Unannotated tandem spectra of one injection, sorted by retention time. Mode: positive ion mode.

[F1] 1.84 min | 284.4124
strong (>30%): 223.092 265.251 244.997 185.156 195.128 167.141 225.003 232.141 236.095 171.147 127.981 239.021 282.279 173.149 282.126
medium (5-30%): 215.197

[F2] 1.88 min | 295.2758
strong (>30%): 293.242 160.134 161.135 257.250 232.094 120.081
medium (5-30%): 166.093 251.146 281.063 171.035 143.123 250.947 274.197 162.056 192.126 230.068 132.060 229.951 130.055 167.081 254.868 293.211

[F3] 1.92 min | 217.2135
strong (>30%): 144.082 198.976 154.987 126.092 200.996 189.104 181.095 187.976 183.100 157.104 171.967 155.029 161.972 177.000 212.917 131.056 194.936 130.071 175.853 179.108 194.997 147.993

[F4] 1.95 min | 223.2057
strong (>30%): 202.061 204.931 141.959 193.073 198.138 207.087 133.020 166.963 97.968 148.109 184.971 77.008 182.985 191.999 200.977 177.090
medium (5-30%): 195.940 177.997

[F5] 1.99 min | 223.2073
strong (>30%): 141.958 180.953 207.109 123.079 112.980 76.073 198.970 163.933 160.996 179.985 204.020 152.967 142.956 159.116 182.947 205.010
medium (5-30%): 182.993

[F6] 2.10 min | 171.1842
strong (>30%): 126.030 153.055 151.073 128.975 123.083 131.108 132.005 111.005 169.052 169.124 143.835 152.967 114.095 112.116
medium (5-30%): 169.168

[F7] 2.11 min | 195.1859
strong (>30%): 164.981 167.071 164.080 91.930 180.108 171.956 176.936 175.992 152.967 154.979 126.951 132.005 136.070 183.003 152.986
medium (5-30%): 156.036

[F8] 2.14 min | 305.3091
strong (>30%): 137.059 138.065
medium (5-30%): 303.076 202.058 102.919 288.128 190.005 268.067 260.055 185.084 288.973 274.111 241.098 300.146 180.963 287.777 139.062 150.999 169.062 253.091 230.847 193.995

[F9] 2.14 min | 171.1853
strong (>30%): 125.066 110.973 169.051 110.009 132.002 167.081 162.098 141.052 132.021 150.018

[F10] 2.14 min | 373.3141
strong (>30%): 170.979 299.078 189.129 274.015 107.965 153.055 239.127 220.089 178.060 291.067 282.174 367.095 338.024 246.266 301.029 355.057
medium (5-30%): 243.784 171.073

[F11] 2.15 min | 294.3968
strong (>30%): 160.136 285.110 225.130 136.073 161.135 267.871 186.076 256.002 102.091 142.122 100.079 292.066
medium (5-30%): 201.829 237.070 275.077 201.117 278.257 292.100 253.982

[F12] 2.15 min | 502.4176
strong (>30%): 137.063 400.063 488.091 310.145 421.475 317.080 411.070 130.069 316.913 215.062 239.130 343.158 408.400 439.465 493.340 279.826 183.116 220.012 454.961 154.071 186.930 206.051

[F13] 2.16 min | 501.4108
strong (>30%): 313.184 263.267 275.084 346.020 365.131 352.886 181.049 373.147 197.083 181.084 369.899 172.968 474.035 314.964 362.266 499.124 101.070 369.123 370.439 373.117 105.129 338.185

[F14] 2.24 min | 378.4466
strong (>30%): 318.229 328.031 188.041 186.106 145.148 250.086 225.082 356.164 193.045 359.152 136.921 168.969
medium (5-30%): 319.166 199.127 242.883 219.047 299.002

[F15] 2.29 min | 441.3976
strong (>30%): 398.694 267.177 360.042 267.050 348.812 398.222 149.062 157.081 336.938 301.892 167.068 403.172 423.101 174.131 281.018 204.073 401.217 240.887 357.799

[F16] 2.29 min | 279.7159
strong (>30%): 268.069 145.006 193.975 244.162 259.067
medium (5-30%): 277.073 259.124 269.064 251.113 208.917 244.943 260.071 277.232 278.207 219.062 221.078 195.118 239.114 221.037 98.981 148.113 123.925

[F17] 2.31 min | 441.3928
strong (>30%): 320.938 330.074 140.070 113.032 211.047 354.258 360.249 194.085 385.090 438.159 110.046 189.051 257.069 439.246 411.097 169.175 241.137 187.005 435.065 437.151 369.171 333.833

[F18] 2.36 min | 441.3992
strong (>30%): 352.114 395.168 241.986 380.137 280.896 423.078 305.103 439.348 173.136 250.992 196.953 241.102 385.212 245.104 136.081 348.082 327.957 287.987 350.227 325.177 332.959 384.065

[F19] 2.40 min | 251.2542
strong (>30%): 248.050 249.110 171.079 112.046 193.010 232.074 98.084 193.138 191.064 221.039 149.012 214.191 109.102 213.137 249.183 89.039 205.051 215.886 233.166 249.151 176.004 233.118

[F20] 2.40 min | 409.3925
strong (>30%): 324.916 187.113 171.027 314.044 355.749 175.132 341.094 348.119 231.069 261.036 227.061 214.999 365.143 369.223 154.908 325.228 254.052 271.090 317.169 308.872 389.049
medium (5-30%): 336.133

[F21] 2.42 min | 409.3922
strong (>30%): 323.223 191.001 310.332 252.036 134.110 268.100 357.180 406.437 368.287 366.144 124.051 320.933 342.330 304.912 146.061 223.111 278.159 235.203 368.233 328.181 271.103
medium (5-30%): 138.119

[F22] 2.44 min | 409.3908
strong (>30%): 382.995 176.946 369.090 232.041 378.797 401.064 152.108 241.139 296.124 230.141 279.166 233.957 407.128 395.770 397.978 280.991 191.067 365.726 376.222 251.096 174.104 235.091

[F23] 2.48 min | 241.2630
strong (>30%): 197.132 132.100 237.036 104.050 158.987 187.095 223.041 91.056 198.134 180.952 199.090 215.055 152.895 224.130 225.150 207.917
medium (5-30%): 187.073 185.127 152.939

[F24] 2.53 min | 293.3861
strong (>30%): 160.132 285.090 251.057 205.081 291.228 140.107 166.082 264.068 269.035
medium (5-30%): 133.100 155.031 115.956 253.072 239.060 145.016 273.170 277.120 273.209 291.125 291.176 161.120 86.925

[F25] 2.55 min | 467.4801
strong (>30%): 382.235 304.030 381.204 399.260 465.239 249.069 157.861 360.965 323.071 451.099 302.107 317.995 183.102 444.053 261.032 373.048 421.153 400.932 339.196 312.083 326.359 317.104

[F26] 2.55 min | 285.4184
strong (>30%): 283.152
medium (5-30%): 251.087 266.145 255.096 85.867 227.000 184.133 216.204 267.125 130.999 259.084 283.112 167.146 74.937 121.061 151.039 168.070 266.168 165.096 247.010 247.238 270.064

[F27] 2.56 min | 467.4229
strong (>30%): 313.198 178.063 163.828 97.072 315.099 379.443 405.098 113.919 273.042 422.714 164.030 337.101 393.730 419.057 365.877 310.672 165.952 232.240 219.007 403.830 376.013 218.987

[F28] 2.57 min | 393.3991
strong (>30%): 235.059 251.180 242.088 307.171 391.179 207.104 391.207 319.387 329.172 145.047 355.129 388.194 136.082 137.063 265.117 146.053 235.154 250.997 300.047 391.664 290.040 332.237

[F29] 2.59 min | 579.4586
strong (>30%): 229.016 257.042 95.060 238.157 255.068 277.161 226.003 509.178 457.070 482.246 445.148 190.126 207.035 291.020 459.118 478.286 488.052 123.044 489.222 235.087 323.146 435.122

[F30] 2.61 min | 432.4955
strong (>30%): 415.252 416.251
medium (5-30%): 133.086 327.199 177.107 221.139 265.163 315.990 186.085 397.256 87.046 417.272 134.006 386.233 309.043 164.918 220.134 202.087 295.087 323.998 180.084 271.112

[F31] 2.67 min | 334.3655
strong (>30%): 160.133 215.127 261.145 247.166 135.047 249.189 161.137 270.137 147.075 201.121 250.110 314.165 277.181 129.064 273.010 316.188 112.995 159.116 125.145 217.142 175.082 300.720

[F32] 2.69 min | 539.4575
strong (>30%): 386.937 451.481 533.537 243.145 209.160 224.123 453.279 485.191 524.280 197.014 176.043 357.120 375.242 464.052 237.022 194.092 267.111 455.154 496.117 507.514 433.679 309.131

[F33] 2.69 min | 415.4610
strong (>30%): 296.960 133.089 298.154 328.184 217.121 407.401 233.075 256.073 221.139 355.156 159.091 195.030 270.968 371.229 246.835 413.213 281.150 397.256 341.282 413.111 177.114 283.990

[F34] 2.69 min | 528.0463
strong (>30%): 523.533 408.160 284.104 523.041 251.140 437.058 525.543 525.251 320.156 240.135 283.058 283.149 519.484 395.125 417.247 337.104 357.022 317.088 319.036 423.235 524.799 271.129

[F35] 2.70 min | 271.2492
strong (>30%): 199.971 229.015 174.994 194.961 102.093 165.993 200.061 198.121 143.025 233.114 211.141 251.133 212.076 209.113 251.166 255.033 149.094 211.005 192.201 228.047 228.944 160.131

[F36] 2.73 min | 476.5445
strong (>30%): 459.280 461.688 444.263 133.079 459.054 312.143 415.837 128.041 221.146 417.100 430.197
medium (5-30%): 236.994 460.280 265.140 372.222 251.111 196.040 451.252 222.137 237.019 175.091 346.036

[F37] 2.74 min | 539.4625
strong (>30%): 489.499 519.624 309.125 328.166 496.777 132.101 237.089 163.078 267.156 98.961 367.104 500.291 195.083 354.103 197.075 254.842 365.147 188.976 307.119 239.048 273.127 343.096

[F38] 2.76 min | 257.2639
strong (>30%): 255.119 149.021 144.892 172.960 197.082 175.005 209.877 99.952 126.974 239.168 240.154 98.063 219.904 214.042 184.974 217.083 198.076 195.909 183.101 255.087 117.090 184.795

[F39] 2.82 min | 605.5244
strong (>30%): 557.816 602.220 216.047 239.076 234.124 348.120 284.100 219.008 250.110 421.844 179.047 546.683 183.872 493.806 603.172 237.117 251.121 189.047 339.179 528.178 558.249 586.345

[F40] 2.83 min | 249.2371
strong (>30%): 142.084 98.985 116.064 141.069 219.106 231.099 103.055 232.131 157.854 171.042 214.133 207.030 229.152 128.044 202.067 221.118

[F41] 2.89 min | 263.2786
strong (>30%): 261.125 236.043 261.097 183.828 238.965 233.096 135.081 137.045
medium (5-30%): 206.078 245.069

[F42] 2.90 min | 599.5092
strong (>30%): 177.045 256.962 298.137 477.790 205.042 379.963 349.989 413.059 389.132 405.203 412.016 511.114 279.082 180.079 379.106 233.081 465.415 296.089 507.029 591.438 149.092 329.158

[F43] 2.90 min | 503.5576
strong (>30%): 500.478 377.071 500.264 452.661 267.159 294.182 266.185 309.099 455.667 214.940 221.017 428.078 396.704 500.206 215.147 297.172 404.946 498.232 500.349 121.030 257.090 372.795

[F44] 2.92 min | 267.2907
strong (>30%): 265.137 249.110 265.110 243.796
medium (5-30%): 191.079 237.046 238.174 251.159 251.230 141.068 208.004 153.975 191.016 99.048 195.118 204.071 231.107 243.116 254.080 265.058 229.217 82.032

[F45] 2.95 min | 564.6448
strong (>30%): 547.333
medium (5-30%): 548.331 265.161 221.139 177.108 307.147 207.172 266.180 535.608 503.299 133.082 76.005 219.115 293.042 310.025 535.737 551.799 258.280 515.498 266.157 415.259 459.299

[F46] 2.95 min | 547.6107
strong (>30%): 177.111 133.085 545.193 459.265 219.121 265.161 309.189 327.199
medium (5-30%): 131.087 181.048 545.624 131.069 372.155 153.057 310.200 314.102 178.150 524.454 440.761 480.854 536.783 298.121

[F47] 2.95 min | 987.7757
strong (>30%): 505.129 506.136
medium (5-30%): 181.048 475.118 535.171 605.218 414.019 427.117 429.171 219.053 494.117 503.158 323.102 980.559 979.930 493.171 546.154 559.661 162.027 508.169 660.352 503.082

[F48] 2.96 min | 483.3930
strong (>30%): 181.048 325.093
medium (5-30%): 231.062 481.244 155.069 153.053 232.073 142.025 481.208 183.903 324.849 186.125 241.078 236.072 264.093 182.051 283.077 139.045 445.137 303.092 141.058 147.045

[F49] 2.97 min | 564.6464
strong (>30%): 547.333 177.112 548.330
medium (5-30%): 549.342 391.201 309.161 309.195 523.848 529.789 219.133 133.090 544.425 265.163 146.980 160.829 530.326 305.133 371.234 529.171 318.000 442.279 221.139

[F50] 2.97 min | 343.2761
strong (>30%): 181.050 199.059
medium (5-30%): 325.108 178.038 143.022 324.157 329.225 206.073 177.002 185.161 281.091 145.047 181.091 140.052 293.167 157.131 179.075 180.981 255.162 305.084 199.087 251.132

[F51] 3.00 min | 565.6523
strong (>30%): 268.985 267.161 565.658 206.056 516.613 181.088 563.162 300.189 307.169 317.060 473.062 554.302 341.201 379.161 547.344 546.501 556.130 563.224 505.118 263.069 525.104 251.961

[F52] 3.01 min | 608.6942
strong (>30%): 591.357 592.361 593.362 548.745
medium (5-30%): 133.092 267.154 353.213 266.166 283.039 462.189 502.135 529.001 605.226 307.168 556.247 416.970 177.107 239.151 495.102 303.081 339.135 552.144

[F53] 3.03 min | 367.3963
strong (>30%): 365.191 285.135 345.097 365.152 286.282 351.148 146.182 346.136 349.193 356.155 365.227 249.120 267.043 214.026 312.056 309.163 253.033 343.111 169.051 223.094 219.135 351.223

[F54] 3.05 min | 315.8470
strong (>30%): 188.100 307.674 307.167 271.061 210.109 177.115 113.933 296.679 100.076 314.133 268.072 295.078 284.064 166.089 181.045 180.887 195.101 161.040 297.190 213.107 275.069 176.047

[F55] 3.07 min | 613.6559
strong (>30%): 547.202 486.176 226.991 562.655 192.085 147.046 331.038 179.122 185.018 435.162 519.219 117.089 417.087 540.613 365.158 175.018 369.230 610.399 187.029 229.167 539.161 553.920

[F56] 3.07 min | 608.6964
strong (>30%): 591.360 592.358 265.173 336.103 393.197 577.855 137.062 475.166 523.035 532.694 309.222 344.106 551.189 229.049 136.081 268.077 539.189 503.307 450.871 457.147 547.328 567.973

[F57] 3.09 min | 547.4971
strong (>30%): 285.130
medium (5-30%): 200.050 192.038 287.143 303.129 432.146 482.467 526.508 267.152 209.051 285.167 301.088 320.159 385.228 461.986 509.171 253.871 437.531 444.077 129.103 307.108 483.171

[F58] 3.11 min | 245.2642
strong (>30%): 171.101 125.093 207.102 191.138 214.085 190.110 171.170 148.091 227.133 229.143 129.069 228.126 178.960 213.987 98.895 183.176 183.101
medium (5-30%): 182.867 182.179 209.094

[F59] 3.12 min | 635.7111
strong (>30%): 177.112 309.189 133.086 393.185 131.075 349.048 630.616 632.981 471.650 630.501 267.159 121.064 123.044 529.558 499.098 283.165 377.979 393.232 547.188 221.136 591.363 265.173

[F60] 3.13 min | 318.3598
strong (>30%): 177.111 167.031 221.145 184.066 297.076 199.115 281.143 107.056
medium (5-30%): 299.146 300.133 307.101 146.092 243.151 316.216 301.161 160.132 296.083 165.051 133.087 137.097 182.074 250.091

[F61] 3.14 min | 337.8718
strong (>30%): 329.184 310.092 177.108 94.101 133.089 195.097 293.088 329.212 166.086 276.168 192.027 241.043 254.138 188.105 226.030
medium (5-30%): 277.093 297.111 218.093 279.175 211.107 144.077 316.977

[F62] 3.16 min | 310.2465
strong (>30%): 308.150 161.098 293.198 184.042 263.068
medium (5-30%): 161.062 237.096 129.073 263.108 289.072 167.074 97.028 196.877 152.978 249.094 265.118 272.083 127.040 175.108 220.087 211.075 218.867

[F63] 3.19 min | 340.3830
strong (>30%): 155.096 133.086 199.126 221.133 124.077 102.066 243.173 318.218 288.054 117.091 276.168 158.993 167.090 248.112 177.110 197.086 265.169 167.066 181.061 153.093 325.091 251.988

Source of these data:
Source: Homo sapiens
Acquired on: maXis
Preparation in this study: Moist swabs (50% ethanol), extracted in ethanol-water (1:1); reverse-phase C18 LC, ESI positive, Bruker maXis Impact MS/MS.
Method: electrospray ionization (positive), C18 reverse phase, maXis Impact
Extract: ethanol-water (1:1)
Material: skin swab
Clinical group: healthy
Study: 3D molecular analysis of skin surface -man -Woman. MS/MS Data
Accession: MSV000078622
